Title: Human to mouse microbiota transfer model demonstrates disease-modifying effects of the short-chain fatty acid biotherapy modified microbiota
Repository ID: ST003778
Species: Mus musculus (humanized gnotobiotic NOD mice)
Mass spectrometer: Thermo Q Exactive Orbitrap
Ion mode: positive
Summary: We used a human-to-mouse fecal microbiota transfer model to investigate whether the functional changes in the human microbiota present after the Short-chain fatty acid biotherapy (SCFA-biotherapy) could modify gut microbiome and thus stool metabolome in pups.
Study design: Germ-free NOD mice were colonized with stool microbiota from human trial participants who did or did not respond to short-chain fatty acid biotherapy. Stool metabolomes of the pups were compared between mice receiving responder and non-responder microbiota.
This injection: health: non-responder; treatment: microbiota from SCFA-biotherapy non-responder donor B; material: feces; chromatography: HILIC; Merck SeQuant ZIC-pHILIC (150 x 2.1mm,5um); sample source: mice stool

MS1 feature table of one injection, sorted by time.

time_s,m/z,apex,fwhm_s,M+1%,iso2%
350,265.119,2.4e6,26,-,-
350,451.179,1.6e6,10,-,-
350,258.097,1.5e6,25,-,-
350,144.066,1.5e6,84,-,-
350,266.139,1.4e6,66,-,-
350,378.118,1.4e6,30,-,-
350,406.150,1.4e6,54,-,-
350,365.143,1.3e6,16,-,-
350,213.076,1.3e6,21,-,-
350,402.117,1.2e6,29,-,-
350,253.119,1.2e6,84,-,-
350,393.168,1.1e6,17,-,-
350,361.212,1.1e6,19,-,-
351,322.127,3.5e6,27,-,-
351,340.139,2.9e6,61,-,-
351,281.150,2.9e6,23,-,-
351,381.139,2.2e6,15,-,-
351,356.134,1.4e6,31,-,-
351,178.087,1.3e6,19,-,-
351,148.097,1.2e6,13,-,-
351,310.147,1.2e6,55,-,-
351,345.145,1.2e6,26,-,-
351,329.114,1.1e6,22,-,-
351,410.145,1.1e6,52,-,-
351,293.150,1.1e6,15,-,-
351,436.161,1.1e6,28,-,-
352,196.097,2.6e6,77,-,-
352,394.150,2.0e6,28,-,-
352,309.144,1.8e6,40,-,-
352,264.123,1.7e6,34,-,-
352,430.242,1.5e6,14,-,-
352,206.082,1.4e6,37,-,-
352,287.077,1.3e6,19,-,-
352,254.139,1.2e6,74,-,-
352,302.103,1.2e6,70,-,-
352,392.212,1.1e6,24,-,-
352,237.076,1.1e6,27,-,-
352,409.213,1.1e6,25,-,-
353,195.123,4.1e6,11,-,-
353,258.134,2.8e6,67,-,-
353,308.112,2.3e6,46,-,-
353,277.119,1.5e6,24,-,-
353,314.159,1.3e6,30,-,-
353,201.076,1.2e6,48,-,-
353,262.129,1.1e6,58,-,-
353,344.183,1.1e6,15,-,-
353,224.128,1.1e6,29,-,-
353,285.097,1.1e6,7,-,-
354,268.118,3.8e6,27,-,-
354,336.144,3.0e6,16,-,-
354,362.123,3.0e6,32,-,-
354,292.118,2.9e6,46,-,-
354,238.108,2.7e6,75,-,-
354,255.133,2.5e6,41,-,-
354,237.124,2.1e6,24,-,-
354,366.155,2.0e6,66,-,-
354,278.102,1.9e6,36,-,-
354,396.166,1.9e6,20,-,-
354,282.097,1.8e6,38,-,-
354,286.128,1.7e6,35,-,-
354,234.077,1.7e6,65,-,-
354,241.118,1.5e6,46,-,-
354,393.218,1.5e6,22,-,-
354,198.077,1.5e6,62,-,-
354,229.181,1.4e6,17,-,-
354,302.123,1.4e6,52,-,-
354,346.129,1.3e6,83,-,-
354,358.149,1.1e6,35,-,-
354,254.114,1.1e6,70,-,-
354,362.217,1.1e6,24,-,-
355,285.076,5.6e6,32,-,-
355,352.139,4.8e6,29,-,-
355,130.087,3.2e6,47,-,-
355,284.112,2.9e6,31,-,-
355,364.138,2.7e6,33,-,-
355,267.134,2.4e6,67,-,-
355,210.077,2.1e6,24,-,-
355,228.123,1.8e6,81,-,-
355,254.150,1.8e6,16,-,-
355,361.140,1.8e6,24,-,-
355,372.165,1.7e6,15,-,-
355,319.127,1.6e6,18,-,-
355,304.119,1.5e6,53,-,-
355,360.165,1.4e6,43,-,-
355,398.145,1.4e6,37,-,-
355,304.139,1.3e6,43,-,-
355,198.113,1.3e6,34,-,-
355,304.103,1.2e6,36,-,-
355,422.181,1.1e6,11,-,-
355,242.139,1.1e6,9,-,-
356,325.092,4.2e6,36,20,-
356,238.072,3.0e6,19,-,-
356,314.123,2.3e6,25,-,-
356,100.064,1.9e6,5,-,-
356,271.033,1.7e6,7,-,-
356,213.124,1.4e6,23,-,-
356,276.087,1.3e6,47,-,-
356,239.055,1.3e6,8,-,-
356,285.145,1.3e6,23,-,-
356,556.299,1.1e6,24,-,-
